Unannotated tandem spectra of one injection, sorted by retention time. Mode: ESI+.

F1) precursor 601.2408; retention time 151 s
	297.1134   1
	311.1183   2
	313.1061   52
	313.2937   1
	314.1044   9
	601.2401   100

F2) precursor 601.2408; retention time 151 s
	311.1261   4
	313.1037   100
	313.3260   3
	314.1076   17
	315.1057   2
	601.2385   22

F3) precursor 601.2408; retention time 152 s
	59.0597   12
	83.0472   8
	105.0673   4
	105.0861   3
	115.0576   4
	155.0907   3
	221.9093   4
	226.0527   3
	281.0776   2
	283.0970   3
	283.1366   2
	284.0851   3
	285.1154   2
	297.1301   3
	297.1660   3
	298.1184   2
	307.1425   3
	313.1030   100
	313.2585   3
	313.3011   3
	314.1107   12
	314.7910   2
	314.8671   3
	329.1523   2
	366.1502   3
	445.1888   2
	447.2042   2
	499.1920   3

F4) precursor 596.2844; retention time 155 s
	59.0599   24
	213.0925   17
	227.0993   13
	229.1208   20
	241.0866   50
	259.0924   23
	273.1130   75
	274.1128   21
	289.1443   27
	291.1213   45
	292.1243   16
	388.1773   12
	423.1975   12
	441.2092   13
	451.1780   20
	457.2413   14
	469.1877   17
	501.2282   18
	511.2053   31
	529.2181   100
	530.2244   34
	547.2341   90
	548.2456   30
	561.2415   93
	562.2582   26
	562.3254   12
	563.2367   27
	596.2814   26

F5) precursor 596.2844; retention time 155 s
	59.0611   12
	185.0948   22
	189.0953   16
	199.0737   42
	213.0868   23
	225.0884   19
	227.1046   26
	229.1255   20
	240.0757   17
	241.0840   100
	242.0907   20
	259.1004   34
	260.0999   21
	273.1111   30
	289.1399   42
	290.1336   13
	379.1825   12
	423.1963   17
	442.1959   14
	451.1975   15
	457.2348   16
	469.2087   14
	511.2139   30
	512.2139   14
	528.2073   12
	529.2150   38
	547.2374   16
	561.2618   12

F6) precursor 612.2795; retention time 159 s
	229.1174   3
	240.0767   12
	241.0877   6
	289.1437   2
	397.2135   2
	457.2357   5
	468.1892   5
	469.1977   3
	487.2092   4
	501.2296   3
	512.2120   3
	528.2127   30
	529.2170   14
	530.2202   3
	545.2178   2
	546.2238   9
	547.2235   4
	561.2487   4
	563.2270   100
	563.4932   2
	564.2294   37
	564.4071   2
	565.2288   7
	595.2478   4
	612.2812   9

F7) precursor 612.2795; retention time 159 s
	213.0955   12
	227.1014   25
	228.1149   16
	229.1198   45
	240.0772   100
	241.0887   54
	301.1384   12
	381.1890   14
	395.1979   13
	397.2117   22
	409.1806   15
	413.2019   13
	439.2088   12
	440.2036   14
	441.2004   13
	456.2267   14
	457.2301   19
	468.1884   35
	469.1982   23
	487.2146   17
	501.2221   18
	512.2184   12
	513.1955   18
	528.2135   90
	529.2160   40
	546.2250   35
	563.2280   49
	564.2312   21

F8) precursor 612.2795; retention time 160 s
	79.0543   58
	91.0548   100
	105.0683   99
	119.0859   45
	128.0610   53
	129.0708   49
	141.0709   41
	142.0764   54
	143.0840   46
	153.0698   50
	155.0841   60
	165.0702   40
	167.0848   50
	169.0624   54
	171.0798   38
	184.0835   43
	185.0969   46
	199.0827   39
	213.0937   46
	215.0834   38
	229.1023   41
	247.1063   37
	267.1157   37
	269.1248   42
	271.1120   41
	281.1243   40
	283.1167   40
	309.1311   49

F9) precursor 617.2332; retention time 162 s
	59.0619   100
	104.9937   33
	128.9486   27
	129.0718   44
	159.0770   45
	165.0653   30
	211.0943   27
	219.0839   43
	220.0790   25
	229.0886   28
	240.0851   33
	241.0839   30
	243.1161   31
	247.1067   52
	250.1034   24
	254.1108   28
	259.1520   31
	260.0841   21
	262.1302   31
	268.0784   35
	272.0728   32
	287.1100   40
	291.1591   25
	295.1119   22
	301.1107   71
	326.0897   21
	413.1534   43
	431.1057   26

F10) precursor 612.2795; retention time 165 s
	229.1228   3
	240.0784   12
	241.0850   10
	289.1468   2
	397.2146   3
	457.2377   6
	458.2380   3
	468.1908   7
	469.1973   5
	473.2229   3
	487.2097   4
	501.2195   4
	512.2162   4
	528.2131   30
	529.2167   14
	530.2237   2
	545.2114   2
	546.2193   10
	547.2303   3
	561.2524   8
	562.2534   3
	563.2264   100
	563.4183   5
	563.5899   2
	564.2325   36
	565.2280   7
	595.2609   5
	612.2849   12

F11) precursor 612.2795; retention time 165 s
	59.0623   9
	213.0916   11
	227.1009   14
	228.1164   12
	229.1197   36
	240.0785   100
	241.0864   44
	242.0905   10
	381.1849   10
	397.2112   19
	409.1764   12
	413.2125   13
	423.1975   12
	439.2215   10
	440.2011   13
	441.2008   13
	457.2341   18
	468.1912   23
	469.1924   20
	487.2089   19
	501.2309   13
	512.2144   15
	513.1917   15
	528.2107   76
	529.2173   35
	546.2284   25
	563.2295   32
	564.2261   16

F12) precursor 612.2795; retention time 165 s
	119.0852   22
	199.0851   20
	212.0848   14
	213.0869   29
	213.1195   15
	215.0965   14
	224.0851   19
	225.0885   21
	225.1157   17
	227.1046   34
	229.1219   56
	240.0767   100
	241.0870   83
	289.1246   14
	303.1356   14
	367.1694   21
	379.2024   17
	381.1880   18
	383.1887   15
	395.1983   24
	397.2146   30
	409.1781   14
	413.2051   20
	423.1925   20
	427.2003   16
	441.2037   14
	473.2224   15
	513.1865   17

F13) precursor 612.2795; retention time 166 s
	67.0538   56
	79.0529   60
	91.0549   100
	105.0692   70
	129.0688   67
	131.0848   48
	141.0711   59
	142.0776   81
	143.0856   53
	155.0838   76
	185.0961   59
	195.0849   63
	215.0865   53
	217.1018   49
	227.0812   52
	230.1111   77
	241.0948   72
	249.0877   50
	255.1176   56
	257.0926   67
	267.1138   75
	275.1061   48
	281.1277   72
	285.1209   50
	295.1289   56
	305.1277   57
	309.1287   53
	335.1373   51

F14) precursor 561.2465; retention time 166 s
	158.9633   11
	227.1078   10
	240.0751   19
	241.0886   14
	303.1323   6
	380.2063   6
	397.2169   27
	423.1978   9
	439.2211   13
	441.2062   8
	451.1825   9
	452.1825   7
	455.2085   7
	457.2357   73
	458.2444   15
	468.1882   9
	469.1910   12
	473.2342   9
	484.2124   6
	487.2498   9
	489.2463   6
	501.2304   23
	502.2209   12
	528.2119   27
	529.2269   18
	530.2261   10
	543.2297   10
	561.2446   100

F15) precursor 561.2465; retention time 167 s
	93.0661   16
	119.0855   18
	158.9592   14
	225.0872   14
	228.1038   16
	229.1209   14
	240.0781   28
	241.0894   25
	273.1356   14
	379.2022   38
	382.1984   21
	395.1981   23
	397.2165   69
	398.2245   32
	409.1806   15
	413.2048   14
	427.2290   21
	429.2343   22
	439.2240   32
	441.2080   33
	451.1912   14
	455.2163   19
	457.2359   100
	458.2347   44
	459.2360   15
	473.2291   29
	501.2172   36
	517.2422   15

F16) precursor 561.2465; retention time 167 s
	105.0698   47
	107.0828   46
	158.9589   40
	213.0921   52
	229.1239   47
	240.0775   75
	241.0867   75
	271.1408   35
	273.1303   40
	289.1235   36
	291.1326   69
	299.1367   47
	303.1517   40
	349.1613   49
	351.2147   44
	355.1795   54
	367.1786   42
	370.1663   36
	379.2004   44
	382.1950   47
	395.1909   44
	397.2043   100
	398.2181   53
	411.2357   37
	429.2359   42
	457.2379   84
	458.2405   68
	473.2339   53

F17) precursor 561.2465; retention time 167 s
	105.0714   54
	119.0861   66
	183.0698   39
	212.0812   39
	213.0917   100
	243.1090   42
	249.1229   38
	268.1117   43
	269.1298   49
	275.1104   34
	283.1046   61
	293.1282   37
	297.1242   41
	299.1371   36
	303.1394   53
	307.1432   36
	309.1220   47
	315.1415   42
	325.1527   35
	337.1552   54
	351.2002   43
	369.2233   40
	375.1235   34
	398.2121   42
	428.2288   36
	429.2347   55
	457.2282   41
	458.2490   67

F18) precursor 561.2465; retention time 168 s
	59.0616   47
	79.0558   41
	81.0706   35
	91.0527   100
	95.0883   37
	131.0852   58
	143.0928   34
	153.0711   37
	179.0802   32
	195.0792   42
	212.0797   33
	217.0977   55
	219.1047   50
	230.1065   43
	231.1188   55
	234.0965   31
	243.1191   49
	244.1197   44
	245.1329   33
	253.0968   70
	270.1037   68
	276.0883   44
	278.1175   32
	279.1200   53
	283.1232   38
	322.1257   47
	325.1128   43
	334.1284   31

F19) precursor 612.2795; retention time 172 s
	59.0613   13
	107.0830   6
	213.0889   9
	229.1194   8
	239.0662   8
	240.0794   8
	241.0855   100
	242.0893   23
	243.0962   5
	315.1358   5
	335.1519   6
	371.1151   5
	395.1986   12
	397.2012   8
	405.1858   5
	413.2023   8
	423.1920   9
	441.2057   28
	442.2097   15
	469.1925   13
	501.2263   30
	502.2250   12
	528.2066   7
	529.2199   7
	546.2113   6
	561.2478   7
	563.2285   6
	579.2687   5

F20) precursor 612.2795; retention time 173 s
	59.0595   16
	105.0661   5
	157.0949   6
	203.1060   5
	213.0901   20
	214.0876   6
	227.1018   7
	229.1210   9
	241.0837   100
	242.0912   15
	253.1199   7
	275.1057   5
	302.1275   5
	315.1003   6
	327.1418   5
	336.1771   5
	349.1556   7
	367.1789   9
	379.1763   6
	396.2067   5
	411.1997   5
	413.2119   6
	423.1989   6
	425.2093   6
	440.1859   5
	441.2040   13
	501.2116   5
	577.2515   5

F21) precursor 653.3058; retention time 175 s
	59.0616   100
	60.0653   3
	653.3044   21

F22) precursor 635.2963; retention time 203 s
	59.0616   100
	60.0646   2
	635.2946   50

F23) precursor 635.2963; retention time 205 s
	59.0618   100
	60.0642   3
	635.2963   48

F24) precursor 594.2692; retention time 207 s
	93.0701   40
	105.0722   50
	183.1097   35
	211.0782   72
	239.0788   50
	271.0993   36
	301.1424   77
	303.1332   35
	313.1246   37
	315.1352   45
	337.1902   36
	339.1345   33
	350.1662   39
	365.1891   67
	366.1855   42
	375.1654   32
	393.1848   100
	395.1927   38
	403.1689   45
	411.1946   73
	412.1921   36
	421.1819   78
	422.1812   36
	439.1930   71
	455.2144   52
	467.1833   35
	481.1909   38
	499.2096   48

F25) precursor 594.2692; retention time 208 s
	93.0709   49
	105.0697   100
	119.0858   77
	183.0811   89
	211.0778   71
	227.1040   40
	239.0834   39
	271.1100   49
	285.1234   44
	287.1252   59
	301.1393   79
	307.1449   55
	311.1240   38
	313.1243   56
	319.1368   57
	325.1286   38
	327.1430   38
	333.1567   37
	335.1484   38
	339.1347   47
	351.1570   40
	365.1880   92
	378.1644   43
	379.1723   44
	393.1872   56
	395.1905   46
	411.1956   41
	439.1901   48

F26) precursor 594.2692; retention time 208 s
	91.0543   88
	105.0714   83
	128.0638   51
	142.0780   37
	155.0848   100
	165.0676   46
	211.0759   40
	217.1013   35
	241.0979   40
	243.1098   59
	253.0985   68
	254.1075   48
	255.1141   42
	267.1133   49
	269.1169   40
	279.1164   46
	281.1223   49
	282.1209   35
	283.1091   36
	291.1153   35
	292.1223   43
	293.1220   54
	296.1132   46
	303.1121   40
	306.1297   40
	307.1358   47
	317.1336   62
	335.1459   37

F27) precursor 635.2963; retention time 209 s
	59.0615   100
	635.2971   49

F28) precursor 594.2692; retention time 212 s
	59.0616   82
	81.0727   50
	93.0696   62
	95.0865   52
	105.0657   62
	119.0836   61
	155.0774   61
	211.0748   100
	299.1205   51
	301.1423   71
	303.1276   57
	305.1232   45
	311.1206   53
	313.1195   62
	313.1529   48
	335.1480   51
	351.1592   44
	353.1535   44
	363.1506   47
	365.1811   69
	366.1734   64
	367.2018   56
	375.1637   46
	378.1613   52
	379.1708   45
	380.1655   50
	393.1812   91
	411.1969   70

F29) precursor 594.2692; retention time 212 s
	59.0622   59
	77.0421   47
	91.0540   69
	105.0668   81
	142.0780   71
	153.0652   47
	155.0850   100
	217.0946   56
	229.0986   59
	243.1167   47
	253.0966   47
	254.1028   53
	255.1163   49
	265.0963   58
	267.1166   82
	271.1097   62
	271.1414   58
	279.1154   56
	283.1035   76
	290.1129   54
	294.1289   63
	297.1215   54
	303.1153   56
	305.1206   56
	309.1283   57
	319.1422   53
	321.1236   48
	335.1408   51

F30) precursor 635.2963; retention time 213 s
	59.0612   100
	60.0630   3
	635.2956   53

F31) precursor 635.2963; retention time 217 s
	59.0618   100
	635.2955   43

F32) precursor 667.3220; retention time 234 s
	59.0615   100
	60.0625   3
	667.3197   89

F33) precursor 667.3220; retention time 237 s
	59.0617   100
	60.0654   3
	667.3231   91

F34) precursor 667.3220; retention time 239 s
	59.0615   100
	60.0635   3
	667.3222   93

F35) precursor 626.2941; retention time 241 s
	59.0614   100
	227.1068   24
	383.1965   30
	393.1867   27
	409.2054   28
	411.1938   93
	412.1910   39
	415.2501   22
	425.2129   30
	439.1857   26
	443.2118   43
	453.2040   29
	471.2097   95
	472.2165   29
	481.2063   23
	485.2191   28
	489.2237   26
	499.2123   65
	503.2413   97
	504.2470   34
	513.2165   28
	527.2060   28
	529.2559   43
	531.2298   81
	532.2431   23
	559.2274   58
	560.2348   25
	591.2510   48

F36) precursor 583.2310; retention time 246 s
	59.0591   6
	283.2672   2
	415.1827   2
	440.1996   2
	441.1890   2
	444.2259   2
	451.1825   2
	463.1531   2
	477.1807   3
	479.2171   2
	493.2145   3
	495.1689   4
	507.2038   2
	509.1915   15
	509.2937   2
	510.2008   5
	521.2175   2
	521.2678   2
	522.2034   3
	524.2129   2
	539.2365   13
	540.2359   3
	541.2458   2
	551.1960   3
	552.1943   3
	555.2231   3
	565.2177   2
	583.2284   100

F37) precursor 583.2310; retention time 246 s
	55.0526   29
	133.0967   23
	300.1070   20
	341.1302   16
	351.2108   22
	359.1355   24
	373.1416   23
	384.1242   24
	385.1301   17
	390.1370   24
	439.1996   16
	440.1953   17
	447.1844   21
	451.1696   29
	477.2043   18
	479.1931   31
	495.1784   29
	497.1797   18
	500.1583   22
	509.1909   82
	510.1941   34
	511.1945   17
	522.2237   18
	539.1891   24
	539.2454   20
	541.2387   28
	551.1977   17
	583.2230   100

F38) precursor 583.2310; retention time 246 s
	59.0579   100
	59.0760   35
	60.0647   17
	68.0647   17
	91.0622   18
	97.0733   20
	116.0529   46
	116.0679   42
	119.0764   67
	131.0767   40
	215.0804   17
	245.0925   16
	261.1036   33
	275.1031   47
	279.1328   30
	281.7898   19
	281.8320   18
	283.1131   21
	285.0821   20
	287.1520   17
	292.1114   17
	309.1137   26
	320.1411   20
	324.2331   18
	334.1093   20
	337.1243   31
	350.2106   22
	362.8942   22

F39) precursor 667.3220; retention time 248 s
	59.0614   100
	667.3190   57

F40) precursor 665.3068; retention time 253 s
	59.0620   100
	60.0651   2
	665.3058   73

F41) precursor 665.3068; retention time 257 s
	59.0618   100
	60.0639   3
	665.3068   70

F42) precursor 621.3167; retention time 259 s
	59.0618   100
	60.0620   2
	621.3142   41

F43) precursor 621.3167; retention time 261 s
	59.0620   100
	621.3149   42

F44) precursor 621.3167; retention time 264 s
	59.0612   100
	621.3158   34

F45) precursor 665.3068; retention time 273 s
	59.0616   100
	60.0653   4
	665.3083   76

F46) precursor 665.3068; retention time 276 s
	59.0616   100
	60.0632   2
	665.3062   77

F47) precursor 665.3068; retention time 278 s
	59.0620   100
	60.0634   2
	665.3064   86

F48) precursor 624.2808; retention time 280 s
	59.0618   34
	105.0682   7
	119.0836   7
	391.1617   8
	437.1690   8
	441.2028   8
	451.1809   9
	453.1946   7
	469.2006   30
	470.2039   9
	497.1938   28
	501.2230   26
	502.2273   10
	515.2130   17
	529.2178   100
	529.4033   7
	530.2292   25
	531.2352   10
	545.2613   7
	547.2304   9
	557.2176   28
	558.2136   8
	561.2448   12
	575.2271   11
	589.2427   85
	590.2457   33
	591.2513   11
	624.2761   14

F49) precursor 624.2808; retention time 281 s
	59.0616   83
	105.0688   17
	119.0840   16
	135.0772   16
	343.0965   13
	364.1779   13
	381.1841   15
	391.1732   21
	393.1797   21
	409.1838   33
	410.1856   14
	419.1595   18
	437.1767   27
	441.2076   25
	442.2072   18
	455.1907   13
	469.1990   100
	470.2047   31
	471.2236   13
	487.2076   19
	497.1953   73
	498.1900   27
	501.2255   64
	502.2331   23
	529.2239   79
	530.2191   17
	557.2144   13
	589.2422   17

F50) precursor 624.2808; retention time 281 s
	59.0625   100
	105.0666   16
	107.0863   10
	275.1032   16
	301.0914   13
	305.1087   12
	336.1867   8
	343.1519   8
	353.1734   11
	363.1752   13
	365.1737   12
	367.1702   11
	381.1917   14
	382.1822   12
	391.1707   9
	394.1622   9
	395.1838   8
	409.1857   22
	427.1898   10
	437.1709   9
	441.2027   11
	469.1996   56
	470.2100   11
	471.2039   9
	497.2004   21
	501.2378   8
	503.2263   8
	529.2230   8

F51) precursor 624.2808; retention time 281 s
	59.0621   100
	95.0868   14
	155.0850   20
	192.0889   13
	217.0971   19
	245.0988   27
	253.1006   14
	268.1238   21
	282.1237   14
	291.1087   27
	293.1247   21
	295.1306   19
	305.1273   18
	306.0954   16
	308.1148   21
	308.1458   15
	309.1140   18
	310.1288   15
	313.1202   19
	320.1340   14
	321.1438   18
	322.1488   15
	324.1530   17
	333.1286   22
	334.1431   18
	336.1512   14
	339.1274   16
	350.1252   15

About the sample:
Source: Sarcandra glabra
MS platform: 6520B Q-TOF LC/MS
Preparation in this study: Purified compound standards analysed by LC-MS/MS on an Agilent 6520B Q-TOF in positive ion mode.
Sample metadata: run type: standard; material: lindenane sesquiterpenoid standard, formula C33H38O8
Title: Lindenane sesquiterpenoids from Sarcandra glabra
Tags: Sarcandra glabra, Lindenane sesquiterpenoid
Repository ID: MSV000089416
